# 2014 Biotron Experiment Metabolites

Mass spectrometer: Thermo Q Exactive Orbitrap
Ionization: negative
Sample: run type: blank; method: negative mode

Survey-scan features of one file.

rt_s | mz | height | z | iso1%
159 | 207.837 | 1.8e4 | - | -
160 | 134.993 | 1.6e4 | - | -
160 | 172.868 | 2.8e4 | - | -
161 | 322.872 | 2.1e4 | - | -
161 | 157.979 | 2.1e4 | - | -
162 | 236.930 | 2.4e4 | - | -
162 | 194.967 | 1.7e4 | - | -
162 | 344.880 | 5.4e4 | - | -
162 | 150.916 | 2.1e4 | - | -
162 | 117.986 | 1.7e4 | - | -
162 | 232.931 | 3.3e4 | - | -
162 | 284.917 | 2.1e4 | - | -
162 | 112.982 | 2.0e4 | - | -
162 | 366.861 | 1.9e4 | - | -
163 | 100.933 | 1.4e5 | - | -
163 | 294.915 | 1.8e4 | - | -
163 | 452.922 | 1.8e4 | - | -
164 | 286.933 | 1.9e4 | - | -
164 | 88.978 | 2.7e4 | - | -
164 | 231.894 | 1.6e4 | - | -
164 | 418.902 | 2.7e4 | - | -
164 | 190.904 | 1.7e4 | - | -
165 | 242.906 | 2.4e4 | - | -
165 | 168.946 | 1.6e4 | - | -
165 | 75.008 | 8.2e4 | - | -
166 | 125.024 | 1.9e4 | - | -
167 | 126.979 | 7.8e4 | - | -
167 | 202.941 | 2.1e4 | - | -
167 | 100.933 | 1.4e5 | - | -
167 | 359.871 | 1.6e4 | - | -
168 | 300.890 | 1.8e4 | - | -
168 | 154.996 | 1.7e4 | - | -
168 | 114.020 | 2.5e4 | - | -
168 | 89.010 | 1.9e4 | - | -
169 | 129.936 | 1.0e5 | - | -
169 | 184.890 | 2.0e4 | - | -
169 | 162.908 | 1.9e4 | - | -
170 | 266.848 | 1.9e4 | - | -
170 | 114.934 | 1.6e5 | - | -
170 | 102.933 | 2.3e4 | - | -
170 | 189.889 | 1.9e4 | - | -
171 | 234.761 | 1.8e4 | - | -
171 | 144.992 | 1.7e4 | - | -
171 | 118.927 | 9.7e4 | - | -
171 | 90.994 | 1.9e4 | - | -
172 | 147.927 | 1.9e4 | - | -
172 | 352.853 | 1.9e4 | - | -
172 | 176.952 | 1.7e4 | - | -
172 | 190.904 | 1.7e4 | - | -
173 | 142.947 | 2.5e4 | - | -
173 | 128.981 | 3.0e4 | - | -
174 | 112.982 | 2.2e4 | - | -
174 | 199.899 | 1.7e4 | - | -
174 | 100.933 | 1.3e5 | - | -
174 | 366.861 | 2.4e4 | - | -
175 | 262.935 | 5.5e4 | - | -
175 | 162.839 | 2.5e4 | - | -
175 | 334.842 | 1.7e4 | - | -
176 | 195.924 | 1.8e4 | - | -
177 | 146.923 | 1.8e5 | - | -
177 | 294.915 | 1.7e4 | - | -
178 | 146.961 | 9.7e4 | - | -
178 | 80.974 | 5.1e4 | - | -
178 | 259.919 | 1.9e4 | - | -
179 | 118.927 | 9.5e4 | - | -
179 | 275.852 | 1.8e4 | - | -
179 | 102.933 | 2.9e4 | - | -
180 | 102.957 | 1.4e5 | - | -
180 | 240.928 | 6.4e4 | - | -
180 | 90.933 | 2.0e4 | - | -
180 | 234.761 | 1.8e4 | - | -
180 | 220.965 | 1.6e4 | - | -
180 | 170.944 | 2.1e4 | - | -
180 | 199.899 | 1.9e4 | - | -
181 | 118.927 | 8.8e4 | - | -
181 | 90.994 | 2.0e4 | - | -
181 | 118.030 | 1.7e4 | - | -
182 | 318.829 | 1.8e4 | - | -
183 | 118.927 | 9.1e4 | - | -
184 | 404.844 | 2.8e4 | - | -
184 | 102.933 | 2.2e4 | - | -
185 | 327.906 | 1.6e4 | - | -
185 | 118.927 | 1.0e5 | - | -
185 | 137.035 | 1.7e4 | - | -
186 | 247.923 | 1.9e4 | - | -
186 | 90.992 | 5.6e4 | - | -
186 | 116.947 | 1.8e4 | - | -
186 | 88.965 | 1.7e4 | - | -
187 | 345.901 | 1.7e4 | - | -
188 | 168.946 | 1.9e4 | - | -
188 | 266.848 | 1.7e4 | - | -
188 | 160.842 | 2.1e4 | - | -
188 | 122.025 | 2.0e4 | - | -
189 | 118.927 | 9.1e4 | - | -
189 | 75.008 | 8.1e4 | - | -
189 | 188.887 | 1.9e4 | - | -
189 | 200.940 | 1.7e4 | - | -
189 | 352.853 | 1.8e4 | - | -
189 | 208.917 | 1.6e4 | - | -
191 | 102.957 | 1.4e5 | - | -
191 | 100.933 | 1.3e5 | - | -
191 | 344.866 | 2.9e4 | - | -
191 | 170.944 | 2.2e4 | - | -
191 | 134.993 | 1.9e4 | - | -
191 | 392.874 | 1.7e4 | - | -
192 | 231.894 | 1.8e4 | - | -
192 | 186.917 | 1.7e4 | - | -
193 | 309.879 | 1.9e4 | - | -
193 | 118.927 | 8.9e4 | - | -
193 | 316.896 | 2.1e4 | - | -
194 | 96.960 | 1.1e5 | - | -
194 | 90.992 | 5.0e4 | - | -
194 | 176.952 | 2.0e4 | - | -
194 | 178.904 | 1.8e4 | - | -
194 | 90.994 | 1.9e4 | - | -
194 | 174.930 | 1.6e4 | - | -
195 | 137.024 | 1.8e4 | - | -
195 | 112.982 | 2.5e4 | - | -
195 | 390.874 | 1.7e4 | - | -
196 | 291.883 | 1.7e4 | - | -
197 | 184.890 | 1.8e4 | - | -
197 | 234.912 | 2.1e4 | - | -
197 | 359.871 | 1.8e4 | - | -
197 | 75.008 | 6.9e4 | - | -
198 | 217.865 | 1.8e4 | - | -
198 | 199.899 | 1.7e4 | - | -
199 | 194.966 | 1.8e4 | - | -
200 | 118.927 | 9.5e4 | - | -
200 | 102.933 | 2.7e4 | - | -
200 | 138.907 | 2.2e4 | - | -
201 | 168.906 | 4.4e4 | - | -
201 | 218.853 | 2.1e4 | - | -
201 | 169.945 | 1.7e4 | - | -
201 | 220.924 | 2.1e4 | - | -
202 | 186.917 | 2.0e4 | - | -
202 | 126.979 | 8.1e4 | - | -
203 | 112.040 | 2.3e4 | - | -
203 | 118.927 | 9.4e4 | - | -
203 | 227.894 | 2.0e4 | - | -
204 | 85.004 | 1.9e4 | - | -
204 | 230.907 | 1.7e4 | - | -
205 | 114.934 | 1.5e5 | - | -
205 | 264.908 | 2.2e4 | - | -
206 | 118.927 | 9.6e4 | - | -
206 | 302.895 | 1.7e4 | - | -
207 | 230.766 | 2.0e4 | - | -
207 | 168.946 | 1.8e4 | - | -
207 | 259.919 | 1.7e4 | - | -
207 | 190.904 | 1.6e4 | - | -
208 | 161.894 | 1.9e4 | - | -
208 | 96.960 | 1.1e5 | - | -
209 | 162.839 | 2.1e4 | - | -
209 | 202.961 | 1.8e4 | - | -
209 | 112.973 | 1.8e4 | - | -
210 | 114.934 | 1.6e5 | - | -
211 | 126.979 | 8.2e4 | - | -
213 | 118.927 | 9.2e4 | - | -
213 | 302.895 | 1.9e4 | 1 | 32
213 | 102.933 | 3.1e4 | - | -
213 | 338.859 | 2.2e4 | - | -
213 | 260.873 | 1.9e4 | - | -
214 | 274.886 | 2.0e4 | - | -
214 | 234.761 | 1.9e4 | - | -
214 | 440.887 | 1.8e4 | - | -
214 | 157.012 | 1.7e4 | - | -
215 | 164.895 | 1.9e4 | - | -
215 | 342.872 | 1.8e4 | - | -
215 | 88.966 | 1.7e4 | - | -
215 | 355.819 | 1.7e4 | - | -
215 | 266.848 | 2.0e4 | - | -
217 | 128.035 | 1.6e4 | - | -
218 | 118.927 | 9.2e4 | - | -
218 | 406.847 | 1.6e4 | - | -
218 | 125.024 | 2.1e4 | - | -
219 | 220.965 | 1.9e4 | - | -
220 | 90.993 | 3.9e4 | - | -
220 | 112.982 | 2.3e4 | - | -
220 | 75.008 | 7.1e4 | - | -
220 | 294.915 | 1.7e4 | - | -
220 | 158.939 | 1.6e4 | - | -
221 | 129.936 | 1.0e5 | - | -
222 | 118.927 | 9.1e4 | - | -
222 | 90.981 | 1.6e4 | - | -
222 | 102.933 | 2.9e4 | - | -
223 | 443.830 | 1.8e4 | - | -
223 | 128.980 | 2.5e4 | - | -
224 | 120.020 | 1.6e4 | - | -
225 | 249.964 | 2.2e4 | - | -
225 | 96.009 | 2.0e4 | - | -
225 | 291.883 | 2.0e4 | - | -
226 | 294.830 | 1.7e4 | - | -
227 | 160.842 | 2.4e4 | - | -
227 | 199.899 | 1.6e4 | - | -
227 | 118.927 | 1.1e5 | - | -
228 | 170.944 | 2.2e4 | - | -
230 | 146.961 | 7.9e4 | - | -
230 | 222.947 | 1.7e4 | - | -
230 | 116.942 | 1.6e4 | - | -
230 | 440.888 | 1.9e4 | - | -
230 | 366.861 | 1.8e4 | - | -
230 | 375.877 | 1.7e4 | - | -
232 | 169.945 | 1.9e4 | - | -
232 | 322.872 | 1.8e4 | - | -
233 | 208.383 | 1.8e4 | - | -
233 | 324.887 | 4.1e4 | - | -
233 | 178.904 | 1.7e4 | - | -
233 | 392.874 | 1.7e4 | - | -
233 | 367.906 | 1.7e4 | - | -
234 | 118.927 | 9.2e4 | - | -
234 | 150.963 | 2.6e4 | - | -
234 | 202.941 | 1.9e4 | - | -
235 | 102.957 | 1.5e5 | - | -
236 | 90.994 | 2.1e4 | - | -
236 | 118.927 | 8.7e4 | - | -
236 | 145.931 | 1.2e5 | - | -
236 | 75.008 | 7.3e4 | - | -
236 | 161.894 | 1.9e4 | - | -
236 | 202.961 | 1.8e4 | - | -
236 | 236.887 | 1.7e4 | - | -
237 | 353.896 | 2.2e4 | - | -
237 | 112.972 | 1.8e4 | - | -
237 | 144.992 | 1.9e4 | - | -
237 | 88.978 | 2.7e4 | - | -
238 | 100.933 | 1.3e5 | - | -
238 | 266.848 | 2.0e4 | - | -
239 | 118.927 | 9.5e4 | - | -
239 | 160.940 | 1.7e4 | - | -
239 | 157.012 | 1.7e4 | - | -
240 | 412.853 | 1.7e4 | - | -
240 | 324.908 | 1.7e4 | - | -
241 | 102.933 | 2.9e4 | - | -
241 | 182.921 | 6.6e4 | - | -
242 | 114.934 | 1.6e5 | - | -
242 | 190.904 | 1.7e4 | - | -
243 | 190.913 | 2.3e4 | - | -
243 | 127.015 | 7.5e4 | - | -
243 | 220.966 | 2.4e4 | - | -
244 | 236.929 | 2.5e4 | - | -
244 | 343.905 | 1.7e4 | - | -
245 | 187.889 | 2.1e4 | - | -
245 | 118.014 | 1.6e4 | - | -
246 | 247.923 | 2.4e4 | - | -
246 | 118.927 | 1.0e5 | - | -
246 | 256.955 | 1.8e4 | - | -
246 | 114.934 | 1.6e5 | - | -
246 | 330.923 | 1.6e4 | - | -
247 | 99.925 | 3.5e4 | - | -
247 | 170.944 | 2.4e4 | - | -
247 | 134.993 | 1.7e4 | - | -
248 | 392.874 | 1.7e4 | - | -
248 | 87.008 | 1.9e5 | 1 | 3
248 | 102.933 | 2.7e4 | - | -
248 | 88.997 | 2.6e4 | - | -
248 | 452.923 | 1.9e4 | - | -
249 | 87.925 | 1.9e4 | - | -
249 | 310.887 | 1.8e4 | - | -
249 | 294.915 | 1.7e4 | - | -
250 | 112.982 | 2.4e4 | - | -
250 | 297.902 | 1.9e4 | - | -
250 | 146.946 | 3.9e4 | - | -
250 | 122.025 | 1.8e4 | - | -
250 | 146.923 | 1.7e5 | - | -
250 | 218.853 | 2.1e4 | - | -
250 | 208.934 | 1.7e4 | - | -
252 | 78.958 | 2.7e4 | - | -
252 | 474.833 | 1.6e4 | - | -
253 | 146.923 | 1.8e5 | - | -
253 | 327.905 | 1.8e4 | - | -
254 | 118.927 | 1.0e5 | - | -
254 | 309.879 | 2.1e4 | - | -
254 | 440.887 | 1.7e4 | - | -
254 | 190.914 | 2.5e4 | - | -
254 | 89.010 | 1.7e4 | - | -
254 | 91.026 | 1.6e4 | - | -
255 | 234.761 | 1.6e4 | - | -
255 | 182.896 | 6.3e4 | - | -
255 | 131.035 | 1.7e4 | - | -
256 | 314.874 | 2.3e4 | - | -
256 | 142.947 | 2.0e4 | - | -
257 | 439.888 | 1.7e4 | - | -
258 | 118.927 | 9.8e4 | - | -
258 | 199.899 | 2.0e4 | - | -
258 | 158.893 | 1.8e4 | - | -
258 | 359.871 | 1.8e4 | - | -
258 | 116.035 | 1.7e4 | - | -
258 | 396.880 | 1.6e4 | - | -
259 | 75.008 | 7.5e4 | - | -
259 | 343.905 | 1.8e4 | - | -
259 | 207.837 | 1.6e4 | - | -
259 | 440.888 | 2.1e4 | - | -
259 | 234.903 | 1.6e4 | - | -
260 | 224.861 | 3.1e4 | - | -
260 | 236.930 | 2.5e4 | - | -
260 | 353.896 | 2.2e4 | - | -
260 | 302.895 | 1.6e4 | - | -
262 | 102.933 | 2.7e4 | - | -
262 | 118.927 | 9.7e4 | - | -
262 | 190.913 | 2.9e4 | - | -
262 | 178.815 | 1.7e4 | - | -
262 | 90.993 | 3.4e4 | - | -
262 | 390.874 | 1.8e4 | - | -
262 | 98.907 | 1.7e4 | - | -
262 | 205.840 | 1.6e4 | - | -
263 | 100.933 | 1.4e5 | - | -
263 | 227.894 | 1.7e4 | - | -
264 | 114.934 | 1.7e5 | - | -
264 | 99.925 | 3.5e4 | - | -
264 | 187.888 | 1.8e4 | - | -
265 | 170.944 | 2.2e4 | - | -
265 | 148.939 | 1.8e4 | - | -
265 | 266.848 | 1.7e4 | - | -
265 | 100.933 | 1.3e5 | - | -
265 | 440.887 | 1.6e4 | - | -
265 | 249.919 | 1.6e4 | - | -
266 | 190.904 | 1.7e4 | - | -
266 | 259.919 | 2.0e4 | - | -
267 | 102.933 | 2.7e4 | - | -
267 | 196.885 | 2.1e4 | - | -
268 | 232.931 | 2.2e4 | - | -
268 | 302.896 | 1.8e4 | - | -
268 | 246.945 | 7.2e4 | - | -
268 | 222.947 | 1.7e4 | - | -
268 | 202.961 | 1.7e4 | - | -
268 | 339.877 | 1.7e4 | - | -
268 | 317.895 | 1.9e4 | - | -
269 | 129.936 | 1.1e5 | - | -
269 | 452.922 | 2.0e4 | - | -
270 | 190.904 | 1.6e4 | - | -
270 | 96.960 | 1.1e5 | - | -
270 | 118.927 | 1.0e5 | - | -
270 | 146.961 | 9.0e4 | - | -
273 | 100.933 | 1.5e5 | - | -
273 | 302.895 | 1.7e4 | - | -
273 | 173.937 | 3.8e4 | - | -
273 | 157.979 | 2.4e4 | - | -
273 | 368.889 | 2.0e4 | - | -
273 | 324.898 | 1.8e4 | - | -
274 | 92.007 | 1.2e5 | - | -
274 | 310.857 | 1.9e4 | - | -
275 | 218.854 | 1.8e4 | - | -
275 | 392.874 | 1.8e4 | - | -
275 | 100.933 | 1.5e5 | - | -
276 | 284.917 | 2.0e4 | - | -
276 | 112.982 | 2.3e4 | - | -
277 | 146.961 | 8.2e4 | - | -
277 | 200.940 | 2.2e4 | - | -
278 | 88.997 | 2.6e4 | - | -
278 | 112.972 | 1.9e4 | - | -
278 | 147.927 | 1.8e4 | - | -
278 | 164.895 | 1.7e4 | - | -
278 | 116.942 | 1.7e4 | - | -
278 | 102.933 | 2.8e4 | - | -
278 | 443.830 | 1.7e4 | - | -
278 | 189.889 | 1.7e4 | - | -
279 | 137.024 | 1.7e4 | - | -
280 | 146.923 | 1.6e5 | - | -
280 | 118.927 | 1.0e5 | - | -
280 | 186.917 | 2.4e4 | - | -
280 | 367.906 | 1.7e4 | - | -
280 | 101.933 | 2.2e4 | - | -
281 | 114.934 | 1.8e5 | - | -
281 | 170.944 | 2.5e4 | - | -
281 | 118.927 | 1.1e5 | - | -
281 | 134.895 | 4.3e4 | - | -
281 | 128.947 | 3.3e4 | - | -
281 | 91.026 | 1.7e4 | - | -
281 | 141.019 | 1.6e4 | - | -
282 | 291.883 | 1.6e4 | - | -
282 | 384.861 | 2.3e4 | - | -
282 | 188.887 | 2.0e4 | - | -
282 | 408.823 | 1.6e4 | - | -
283 | 90.993 | 4.0e4 | - | -
283 | 316.906 | 1.8e4 | - | -
284 | 100.933 | 1.4e5 | - | -
284 | 352.853 | 1.9e4 | - | -
284 | 194.966 | 1.7e4 | - | -
286 | 102.933 | 2.8e4 | - | -
287 | 99.925 | 3.3e4 | - | -
287 | 112.972 | 1.7e4 | - | -
287 | 392.874 | 1.8e4 | - | -
287 | 329.838 | 2.2e4 | - | -
288 | 440.888 | 2.0e4 | - | -
288 | 524.848 | 1.9e4 | - | -
288 | 234.912 | 1.9e4 | - | -
289 | 99.925 | 3.1e4 | - | -
289 | 256.846 | 2.8e4 | - | -
289 | 165.894 | 2.6e4 | - | -
289 | 231.894 | 1.6e4 | - | -
289 | 186.939 | 1.6e4 | - | -
289 | 114.934 | 1.8e5 | - | -
289 | 118.927 | 1.0e5 | - | -
289 | 75.008 | 7.6e4 | - | -
289 | 170.944 | 2.2e4 | - | -
289 | 310.857 | 1.8e4 | - | -
289 | 118.030 | 1.6e4 | - | -
289 | 102.933 | 2.1e4 | - | -
290 | 100.933 | 1.3e5 | - | -
290 | 264.908 | 2.1e4 | - | -
290 | 291.883 | 1.7e4 | - | -
290 | 339.877 | 1.7e4 | - | -
